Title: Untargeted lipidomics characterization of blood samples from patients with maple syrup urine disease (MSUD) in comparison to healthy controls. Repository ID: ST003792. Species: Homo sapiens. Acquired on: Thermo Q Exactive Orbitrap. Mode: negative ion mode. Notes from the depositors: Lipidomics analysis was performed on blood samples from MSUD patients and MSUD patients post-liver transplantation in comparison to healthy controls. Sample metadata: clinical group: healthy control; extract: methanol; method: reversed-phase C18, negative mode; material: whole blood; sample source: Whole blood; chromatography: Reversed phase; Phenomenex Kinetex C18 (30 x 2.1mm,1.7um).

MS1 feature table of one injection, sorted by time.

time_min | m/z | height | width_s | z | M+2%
0.76 | 248.0800 | 1.8e5 | 15 | 2 | -
0.76 | 153.1023 | 1.2e5 | 50 | - | -
0.76 | 137.0708 | 8.0e4 | 47 | - | -
0.76 | 125.0707 | 7.0e4 | 45 | - | -
0.76 | 192.1136 | 4.2e4 | 41 | - | -
0.76 | 255.1351 | 3.6e4 | 47 | - | -
0.76 | 196.1085 | 2.8e4 | 27 | - | -
0.76 | 139.0501 | 2.8e4 | 42 | - | -
0.76 | 193.0976 | 2.6e4 | 40 | - | -
0.76 | 142.0498 | 2.3e4 | 55 | - | -
0.76 | 147.0553 | 2.1e4 | 42 | - | -
0.76 | 219.1248 | 2.1e4 | 27 | - | -
0.76 | 158.0813 | 2.0e4 | 42 | - | -
0.76 | 249.1357 | 1.6e4 | 21 | - | -
0.76 | 224.1038 | 1.6e4 | 30 | - | -
0.76 | 218.0932 | 1.4e4 | 34 | - | -
0.76 | 198.0879 | 1.2e4 | 24 | - | -
0.76 | 265.1307 | 1.1e4 | 7 | - | -
0.76 | 251.1150 | 1.1e4 | 34 | - | -
0.76 | 223.1198 | 1.0e4 | 15 | - | -
0.76 | 251.1514 | 8.8e3 | 8 | - | -
0.76 | 152.0900 | 7.8e3 | 22 | - | -
0.77 | 150.0662 | 1.6e5 | 42 | - | -
0.77 | 143.0451 | 1.4e5 | 42 | - | -
0.77 | 164.0820 | 1.4e5 | 41 | 1 | -
0.77 | 127.0864 | 1.2e5 | 43 | - | -
0.77 | 149.0709 | 1.0e5 | 48 | - | -
0.77 | 197.0926 | 8.8e4 | 46 | 1 | -
0.77 | 169.0973 | 4.9e4 | 45 | - | -
0.77 | 162.0663 | 4.6e4 | 41 | - | -
0.77 | 179.0818 | 4.2e4 | 40 | - | -
0.77 | 139.0865 | 4.1e4 | 44 | - | -
0.77 | 182.0927 | 3.8e4 | 38 | - | -
0.77 | 145.0509 | 3.7e4 | 17 | - | -
0.77 | 191.0931 | 3.7e4 | 27 | - | -
0.77 | 157.0972 | 3.7e4 | 44 | - | -
0.77 | 209.1291 | 3.6e4 | 48 | - | -
0.77 | 250.1198 | 3.6e4 | 40 | - | -
0.77 | 257.1507 | 3.5e4 | 50 | - | -
0.77 | 136.0504 | 3.3e4 | 37 | - | -
0.77 | 131.0352 | 3.2e4 | 17 | - | -
0.77 | 180.0770 | 2.9e4 | 41 | - | -
0.77 | 127.0500 | 2.7e4 | 39 | - | -
0.77 | 135.0552 | 2.6e4 | 41 | - | -
0.77 | 165.1024 | 2.6e4 | 37 | - | -
0.77 | 168.0769 | 2.5e4 | 39 | - | -
0.77 | 211.1447 | 2.5e4 | 43 | - | -
0.77 | 193.1088 | 2.3e4 | 22 | - | -
0.77 | 179.0928 | 2.1e4 | 21 | - | -
0.77 | 252.1355 | 2.1e4 | 33 | - | -
0.77 | 213.1241 | 2.0e4 | 37 | - | -
0.77 | 283.1106 | 2.0e4 | 8 | - | -
0.77 | 172.0970 | 1.9e4 | 47 | - | -
0.77 | 226.1197 | 1.8e4 | 40 | - | -
0.77 | 233.1041 | 1.7e4 | 35 | - | -
0.77 | 229.1190 | 1.7e4 | 39 | - | -
0.77 | 264.1356 | 1.7e4 | 29 | - | -
0.77 | 239.1400 | 1.6e4 | 39 | - | -
0.77 | 243.1348 | 1.6e4 | 38 | - | -
0.77 | 202.1079 | 1.6e4 | 48 | - | -
0.77 | 156.8938 | 1.5e4 | 35 | - | -
0.77 | 207.1246 | 1.5e4 | 21 | - | -
0.77 | 237.1244 | 1.4e4 | 21 | - | -
0.77 | 135.8936 | 1.4e4 | 30 | - | -
0.77 | 210.0880 | 1.3e4 | 30 | - | -
0.77 | 258.1359 | 1.3e4 | 13 | - | -
0.77 | 173.0923 | 1.3e4 | 39 | - | -
0.77 | 205.0978 | 1.3e4 | 32 | - | -
0.77 | 165.0772 | 1.2e4 | 28 | - | -
0.77 | 207.0882 | 1.2e4 | 31 | - | -
0.77 | 232.1090 | 1.2e4 | 33 | - | -
0.77 | 125.0343 | 1.1e4 | 35 | - | -
0.77 | 173.0712 | 1.1e4 | 26 | - | -
0.77 | 132.0653 | 1.1e4 | 8 | - | -
0.77 | 211.0974 | 9.4e3 | 26 | - | -
0.77 | 202.0723 | 9.4e3 | 15 | - | -
0.77 | 291.1464 | 9.3e3 | 7 | - | -
0.77 | 194.1293 | 8.0e3 | 5 | - | -
0.77 | 177.0398 | 7.6e3 | 4 | - | -
0.77 | 133.0758 | 7.6e3 | 17 | - | -
0.77 | 167.0453 | 7.2e3 | 3 | - | -
0.77 | 144.0655 | 5.3e4 | 51 | - | -
0.77 | 447.1347 | 5.3e4 | 8 | 1 | -
0.77 | 166.0976 | 5.1e4 | 41 | - | -
0.77 | 216.1238 | 3.5e4 | 56 | - | -
0.77 | 248.1405 | 3.0e4 | 42 | - | -
0.77 | 147.0666 | 2.9e4 | 36 | - | -
0.77 | 169.0610 | 2.3e4 | 41 | - | -
0.77 | 170.1177 | 2.2e4 | 54 | - | -
0.77 | 244.1201 | 1.6e4 | 22 | - | -
0.77 | 130.0497 | 1.5e4 | 46 | - | -
0.77 | 188.0921 | 1.4e4 | 47 | - | -
0.77 | 198.0775 | 1.2e4 | 23 | - | -
0.77 | 271.1666 | 1.1e4 | 25 | - | -
0.77 | 209.1040 | 9.9e3 | 13 | - | -
0.77 | 206.1295 | 8.8e3 | 7 | - | -
0.77 | 140.0341 | 8.6e3 | 5 | - | -
0.77 | 218.1043 | 8.1e3 | 8 | - | -
0.77 | 129.0180 | 7.3e3 | 7 | - | -
0.78 | 497.1678 | 9.9e4 | 16 | - | -
0.78 | 188.0822 | 2.8e4 | 37 | - | -
0.78 | 210.1244 | 2.7e4 | 35 | - | -
0.78 | 171.0767 | 2.1e4 | 46 | - | -
0.78 | 161.0711 | 1.8e4 | 36 | - | -
0.78 | 199.1082 | 1.8e4 | 39 | - | -
0.78 | 221.1041 | 1.6e4 | 34 | - | -
0.78 | 187.0615 | 1.6e4 | 33 | - | -
0.78 | 246.1249 | 1.2e4 | 35 | - | -
0.78 | 160.0870 | 1.1e4 | 21 | - | -
0.78 | 212.1117 | 1.0e4 | 41 | - | -
0.78 | 163.0503 | 1.0e4 | 17 | - | -
0.78 | 613.1418 | 9.2e3 | 6 | - | -
0.78 | 172.0616 | 9.1e3 | 19 | - | -
0.78 | 270.1362 | 8.5e3 | 9 | - | -
0.78 | 158.0351 | 8.4e3 | 12 | - | -
0.78 | 286.1663 | 8.2e3 | 8 | - | -
0.78 | 216.0885 | 7.7e3 | 7 | - | -
0.78 | 301.2174 | 7.7e3 | 2 | - | -
0.79 | 163.0614 | 2.4e4 | 29 | - | -
0.79 | 133.0395 | 2.0e4 | 40 | - | -
0.79 | 250.1561 | 1.9e4 | 38 | - | -
0.79 | 263.1515 | 1.8e4 | 20 | - | -
0.79 | 134.0711 | 1.6e4 | 33 | - | -
0.79 | 146.0348 | 1.3e4 | 32 | - | -
0.79 | 246.1356 | 1.0e4 | 17 | - | -
0.79 | 322.1774 | 9.2e3 | 12 | - | -
0.79 | 183.1382 | 4.0e4 | 8 | - | -
0.79 | 517.2445 | 2.0e4 | 5 | - | -
0.79 | 279.1464 | 8.1e3 | 4 | - | -
0.80 | 449.1506 | 3.5e4 | 8 | - | -
0.81 | 205.1090 | 5.4e4 | 38 | - | -
0.81 | 153.0659 | 4.2e4 | 45 | - | -
0.81 | 208.1087 | 4.1e4 | 32 | - | -
0.81 | 156.0656 | 2.5e4 | 51 | - | -
0.81 | 283.1665 | 1.5e4 | 44 | - | -
0.81 | 214.1083 | 9.5e3 | 4 | - | -
0.81 | 126.0741 | 9.4e3 | 19 | - | -
0.81 | 260.1406 | 9.3e3 | 8 | - | -
0.81 | 128.0897 | 8.5e3 | 23 | - | -
0.81 | 255.2218 | 7.7e3 | 8 | - | -
0.82 | 267.1141 | 1.2e5 | 10 | 1 | -
0.82 | 165.0660 | 5.6e4 | 43 | - | -
0.82 | 212.1037 | 4.9e4 | 43 | - | -
0.82 | 134.0347 | 3.9e4 | 41 | - | -
0.82 | 157.0511 | 3.2e4 | 20 | - | -
0.82 | 192.0771 | 2.9e4 | 40 | - | -
0.82 | 189.0774 | 2.4e4 | 23 | - | -
0.82 | 177.0773 | 2.3e4 | 22 | - | -
0.82 | 168.1133 | 2.2e4 | 36 | - | -
0.82 | 166.0612 | 2.0e4 | 38 | - | -
0.82 | 270.1462 | 1.8e4 | 34 | - | -
0.82 | 161.0822 | 1.4e4 | 19 | - | -
0.82 | 186.0776 | 1.4e4 | 21 | - | -
0.82 | 289.1671 | 1.3e4 | 31 | - | -
0.82 | 222.0882 | 1.3e4 | 35 | - | -
0.82 | 204.0774 | 1.2e4 | 34 | - | -
0.82 | 190.0615 | 1.1e4 | 22 | - | -
0.82 | 205.0724 | 1.1e4 | 24 | - | -
0.82 | 232.1200 | 1.1e4 | 20 | - | -
0.82 | 294.1461 | 9.6e3 | 7 | - | -
0.82 | 140.0453 | 9.1e3 | 32 | - | -
0.82 | 249.1497 | 7.9e3 | 7 | - | -
0.82 | 177.0855 | 7.2e3 | 4 | - | -
0.82 | 148.0505 | 6.1e4 | 41 | - | -
0.82 | 137.0344 | 2.3e4 | 41 | - | -
0.82 | 164.0456 | 1.6e4 | 38 | - | -
0.82 | 245.1506 | 1.4e4 | 36 | - | -
0.82 | 151.0696 | 1.4e4 | 36 | - | -
0.82 | 133.0509 | 1.3e4 | 22 | - | -
0.82 | 262.9553 | 1.1e4 | 27 | - | -
0.82 | 174.0766 | 9.6e3 | 25 | - | -
0.82 | 256.1204 | 8.8e3 | 17 | - | -
0.82 | 210.1132 | 7.2e3 | 4 | - | -
0.83 | 277.1305 | 9.2e3 | 5 | - | -
0.83 | 214.1890 | 8.4e3 | 6 | - | -
0.83 | 303.1457 | 7.4e3 | 7 | - | -
0.83 | 176.9802 | 7.2e3 | 3 | - | -
0.83 | 159.0554 | 7.0e3 | 4 | - | -
0.83 | 280.1667 | 6.9e3 | 7 | - | -
0.84 | 134.8934 | 1.0e5 | 38 | - | -
0.84 | 136.8904 | 3.6e4 | 32 | - | -
0.84 | 156.0557 | 1.0e4 | 17 | - | -
0.84 | 611.2516 | 9.4e3 | 4 | - | -
0.84 | 255.2468 | 8.8e3 | 27 | - | -
0.84 | 223.1449 | 1.7e4 | 45 | - | -
0.84 | 154.1056 | 1.2e4 | 38 | - | -
0.84 | 191.1012 | 1.1e4 | 7 | - | -
0.84 | 241.1557 | 1.0e4 | 21 | - | -
0.84 | 136.0755 | 7.1e3 | 3 | - | -
0.84 | 188.1285 | 6.9e3 | 3 | - | -
0.85 | 167.0817 | 7.4e4 | 45 | - | -
0.85 | 163.0867 | 6.1e4 | 44 | - | -
0.85 | 412.9668 | 4.8e4 | 5 | - | -
0.85 | 269.1509 | 4.2e4 | 48 | - | -
0.85 | 236.1403 | 3.9e4 | 39 | - | -
0.85 | 194.0816 | 3.0e4 | 9 | - | -
0.85 | 202.0980 | 2.8e4 | 40 | - | -
0.85 | 175.0617 | 2.5e4 | 19 | - | -
0.85 | 235.1199 | 1.9e4 | 29 | - | -
0.85 | 177.1025 | 1.8e4 | 39 | - | -
